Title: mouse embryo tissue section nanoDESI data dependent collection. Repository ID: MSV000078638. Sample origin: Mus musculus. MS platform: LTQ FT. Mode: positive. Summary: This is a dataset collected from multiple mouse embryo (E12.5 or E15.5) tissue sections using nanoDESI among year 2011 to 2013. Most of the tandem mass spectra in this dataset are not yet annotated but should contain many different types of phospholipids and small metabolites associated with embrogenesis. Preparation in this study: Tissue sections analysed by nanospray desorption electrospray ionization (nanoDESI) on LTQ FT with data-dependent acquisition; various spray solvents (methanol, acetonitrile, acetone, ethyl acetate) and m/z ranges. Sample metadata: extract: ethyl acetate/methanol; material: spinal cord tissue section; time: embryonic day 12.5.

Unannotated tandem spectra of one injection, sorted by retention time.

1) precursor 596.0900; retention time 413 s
563.3197 44
553.1958 100
550.0322 51
537.7267 50
535.9957 76
508.3302 37
507.4150 48
465.3644 50
460.9614 42
434.7218 56
425.2826 39
379.2015 41
351.2720 43
317.3114 76

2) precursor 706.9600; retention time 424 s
675.5094 78
673.4834 25
672.4309 67
671.5011 27
649.1249 22
648.2325 20
647.2936 100
646.4457 60
633.9635 15
631.4983 17
624.1931 18
593.5048 16
533.4191 23
441.3620 19

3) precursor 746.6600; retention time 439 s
703.3705 17
687.4298 14
686.2648 100
622.4806 4
621.5081 5

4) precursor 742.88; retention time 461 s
699.4519 6
698.4551 12
684.4698 10
683.4351 100
682.4042 57
559.4427 5
537.4571 5

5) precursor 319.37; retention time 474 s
287.1909 100
273.2299 15
270.1519 18
261.1050 28
250.9697 19
245.9124 14
244.9052 18
241.1564 23
239.2692 25
228.2893 14
202.0058 37
185.1665 28
167.0604 25
139.1846 20

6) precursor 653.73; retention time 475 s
634.2216 61
623.5098 60
620.2793 100
595.6877 81
593.3766 66
580.9272 83
579.6488 60
577.8079 87
568.6368 87
554.5728 95
541.4164 80
518.6036 94
344.0776 67
298.3243 76

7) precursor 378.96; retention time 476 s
361.2843 8
347.2540 4
321.2483 5
320.3018 7
317.8183 5
304.0459 6
301.1851 100
280.2258 12
278.3162 5
277.2313 4
260.0283 7
204.9489 5
197.0125 4
175.2232 4

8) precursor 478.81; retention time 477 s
460.4646 23
447.2443 100
443.4774 31
439.8336 27
435.4070 23
421.4095 62
420.2198 53
419.2774 58
396.0359 27
366.0247 21
361.1165 20
349.2194 33
345.7829 22
309.0641 26

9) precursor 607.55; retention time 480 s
588.3196 19
576.3278 20
575.4988 39
563.2792 42
560.2393 30
547.3385 34
509.6818 18
508.9539 43
489.7475 30
474.5319 19
473.8218 36
465.7370 18
301.2268 100
223.1281 15

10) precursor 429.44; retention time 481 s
412.0382 11
411.3869 8
397.2522 23
369.2441 35
317.2602 11
316.0688 10
311.2910 100
305.8979 22
301.2442 26
295.7929 21
295.0615 8
169.0533 15
165.1502 18
151.0939 17

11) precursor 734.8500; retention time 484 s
718.7872 17
703.6136 50
701.3718 45
690.4136 16
675.5005 42
674.4165 17
635.5463 17
619.7360 15
611.4833 20
545.3915 15
465.3359 19
456.4866 51
455.3889 100
301.2805 22

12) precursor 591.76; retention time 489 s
573.5277 38
560.2627 33
559.3811 22
558.4467 26
549.1273 100
544.1730 38
533.3099 20
532.2847 41
531.2341 65
508.7829 30
420.3047 21
335.3240 60
313.3459 72
312.7183 25

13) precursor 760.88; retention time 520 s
717.4054 4
702.3472 5
701.3455 18
700.4200 100
699.3600 20
576.5269 6
575.4845 3

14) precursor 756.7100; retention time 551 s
698.4794 14
697.4291 100
696.5862 22
574.5416 3
573.4933 21
572.6875 4
551.5131 6

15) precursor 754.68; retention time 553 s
695.4255 100
694.6715 19
571.4125 32
549.4848 4

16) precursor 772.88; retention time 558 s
714.3759 12
713.4075 100
712.6437 23
589.2851 3

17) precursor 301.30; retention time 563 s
282.1517 4
246.1155 8
245.1603 100
240.1818 4
226.2345 4
189.1310 5
188.2178 20
171.1532 9
167.1627 13

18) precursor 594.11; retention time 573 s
574.5256 28
557.8384 15
548.7862 18
535.2214 100
520.8422 17
519.8645 18
518.7415 23
511.8108 18
476.9873 19
460.7191 50
453.0820 44
436.1465 16
426.4487 22
203.8994 16

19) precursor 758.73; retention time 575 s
699.4016 36
698.5051 100
697.9001 44
575.4731 6
574.4810 19
573.6353 5
552.5405 5

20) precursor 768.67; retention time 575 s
725.4641 11
724.3501 4
709.4490 100
708.5267 16
627.5942 3
585.4941 8
563.5107 5

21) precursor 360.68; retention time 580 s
301.9524 26
301.1585 9
285.0749 34
275.2213 25
273.1545 32
269.2901 55
268.3054 100
255.1053 7
248.2599 13
244.0641 34
230.0905 7
202.0283 11
191.9699 12
166.1474 11

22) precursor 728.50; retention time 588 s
670.2683 4
669.4113 100
668.4077 39
667.5206 5
545.4368 24
544.4606 6
523.6293 5

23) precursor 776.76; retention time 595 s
733.5198 7
732.3762 28
717.3898 10
716.4160 100
715.7742 34
652.5312 4
592.3663 3

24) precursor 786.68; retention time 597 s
743.3831 5
742.3701 3
727.3911 6
726.4375 100
725.5990 17
602.5116 15
601.5916 5

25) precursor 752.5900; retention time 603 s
708.4486 9
694.4609 5
693.3746 100
692.4290 33
691.6310 4
628.6163 12
627.5095 43
569.5751 35
568.4330 7
567.5703 3

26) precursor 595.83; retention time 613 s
553.1843 48
551.6570 31
538.6047 23
537.5337 27
536.2002 48
535.1290 100
519.6124 31
513.7075 24
478.8838 25
462.7552 17
460.7051 21
455.6642 16
320.1121 20
317.0728 65

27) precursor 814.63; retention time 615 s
772.5009 8
771.4208 48
770.4397 49
769.6814 9
756.4745 26
755.5029 47
754.3116 100
673.4753 13
672.5881 13
630.4723 11
529.3837 14
528.5522 12
508.3770 7
464.3314 9

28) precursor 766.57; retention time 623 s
733.4723 7
723.4241 40
722.4200 29
708.4717 4
707.3821 100
706.2715 28
642.3873 7
641.1768 5
637.5146 4
633.5088 4
625.5620 7
624.5742 11
583.4321 13
512.3701 7

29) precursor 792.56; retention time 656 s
749.4479 16
748.4409 100
747.6984 13
733.4640 9
732.6281 24
731.9645 8
668.4769 3
651.4661 5
650.4053 57
373.2982 3

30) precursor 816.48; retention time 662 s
774.4458 6
773.4897 22
772.4983 95
771.7936 16
757.4542 100
756.4545 95
755.3942 19
692.4781 6
675.5184 6
674.5475 26
673.8715 8
560.4150 17
559.4814 9
465.3924 7

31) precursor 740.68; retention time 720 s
697.4150 51
696.3906 26
682.4036 9
681.4482 100
680.2793 59
617.2692 5
616.4384 16
615.2457 62
599.5356 10
598.5699 9
578.6627 4
577.4669 17
557.5087 10
428.4729 3

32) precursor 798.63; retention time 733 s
740.3969 17
739.4883 100
738.8660 49
615.2397 7

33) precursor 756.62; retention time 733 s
698.3951 7
697.4340 100
696.5669 26
695.5786 4
573.4595 23
572.6436 7
551.6182 4

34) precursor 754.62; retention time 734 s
695.3936 100
694.6304 22
571.4771 33
570.8161 4
549.6190 3

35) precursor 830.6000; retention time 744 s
787.3866 12
786.4137 9
772.4346 21
771.3865 94
770.4789 100
769.5629 18
756.6703 16
755.7856 13
647.4573 31
646.4957 16
573.4089 5
546.1831 4
545.2136 11
544.2321 6

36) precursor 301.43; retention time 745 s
282.3058 13
257.2273 4
246.1764 9
245.1253 100
241.2237 7
240.2251 14
226.0151 4
223.2088 3
213.0855 5
211.2020 5
188.0893 6
171.2186 8
167.0417 5
140.1618 9

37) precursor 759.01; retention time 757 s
700.4097 6
699.3823 40
698.4851 100
697.8788 44
575.4429 6
574.4675 22
573.4094 4
552.5374 4

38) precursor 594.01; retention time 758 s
561.3491 14
551.1207 63
550.0895 70
535.8524 19
535.0938 100
532.9962 22
510.7851 13
494.4903 14
464.5065 18
462.0203 16
460.6681 19
454.6844 21
426.4503 17
421.4768 12

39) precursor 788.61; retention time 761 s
746.3558 5
745.4426 62
744.3954 100
729.4158 30
728.4508 86
727.5629 17
664.3373 6
647.5173 25
646.4069 41
604.4601 7
506.3885 7
441.3255 5
403.3365 4
402.1999 3

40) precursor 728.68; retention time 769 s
670.3403 7
669.3762 100
668.5868 41
667.6329 6
545.3942 23
544.4082 5
523.5453 5

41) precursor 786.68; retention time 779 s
743.4098 18
742.5846 4
728.3979 3
727.4169 23
726.4432 100
725.5927 20
645.4448 7
602.4792 16
601.6542 4
580.5851 3

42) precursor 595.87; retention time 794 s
563.5397 29
553.3430 96
552.5643 25
550.5786 51
536.5677 37
535.4255 86
534.7829 22
510.9966 22
497.4334 23
496.6750 50
495.5283 41
462.8161 22
323.1101 27
317.1644 100

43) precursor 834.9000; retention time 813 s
791.4187 4
775.4525 33
774.4913 100
773.7145 20
757.4283 4
651.5193 9
650.5491 27
649.6057 6

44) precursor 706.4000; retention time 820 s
688.0497 36
675.5859 29
673.5082 34
672.4760 42
663.5572 24
647.7917 51
646.8488 78
646.1710 100
645.3431 71
622.4570 22
608.6794 39
574.6430 23
550.6417 24
523.3983 26

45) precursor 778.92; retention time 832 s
736.4176 7
735.3837 52
734.4794 31
733.4556 6
719.4675 100
718.4231 44
717.5927 12
637.4869 5
595.4686 35
594.6281 11
523.0804 6
522.1509 36
496.2111 16
494.1849 8

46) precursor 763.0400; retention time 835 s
719.4070 100
718.2400 5
703.4424 6
702.4258 14
701.4968 4
639.4209 5
621.4253 32
506.2889 12
497.2703 5
480.3109 7
479.2200 3
441.3488 3
415.2562 5
402.1936 9

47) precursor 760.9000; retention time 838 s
717.5635 4
701.3627 17
700.4745 100
699.8423 55
637.1935 5
576.4402 9
575.4469 3

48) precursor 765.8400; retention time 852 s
732.6531 6
723.4832 10
722.4756 21
721.3628 100
720.2267 10
707.6067 13
706.4702 22
705.3881 72
642.3589 6
641.4755 9
624.4900 7
623.3940 33
510.3562 6
508.3229 9

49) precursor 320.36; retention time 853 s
303.3294 16
302.1725 6
290.2635 29
286.9954 16
285.3186 26
276.1513 9
263.1548 40
248.9343 16
246.8176 100
244.2785 21
207.2224 4
203.0440 17
202.0941 66
186.8831 12

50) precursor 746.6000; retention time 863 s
703.4324 17
687.3746 25
686.3644 100
685.5319 16
622.5500 3
621.5240 5

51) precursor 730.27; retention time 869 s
671.3342 5
670.3972 44
669.3843 100
546.4077 9
545.4346 15
523.4397 3

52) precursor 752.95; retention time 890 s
709.4586 5
708.5469 3
694.4817 10
693.4142 100
692.6200 22
628.5495 5
627.4799 4
570.4394 3
569.4200 33
547.4841 3

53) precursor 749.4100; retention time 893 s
714.3889 9
706.3701 11
705.5013 74
704.8863 26
690.4043 12
689.4206 65
688.7360 20
650.5438 17
625.4218 100
624.3110 10
607.5402 15
603.4910 15
565.3417 12
364.4259 8

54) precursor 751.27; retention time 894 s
732.7211 7
708.4720 11
707.5350 57
692.4650 46
691.3983 100
690.6058 16
668.3698 14
627.6270 77
626.7231 42
605.5289 14
588.4693 9
567.3873 38
496.3188 7
494.3605 8
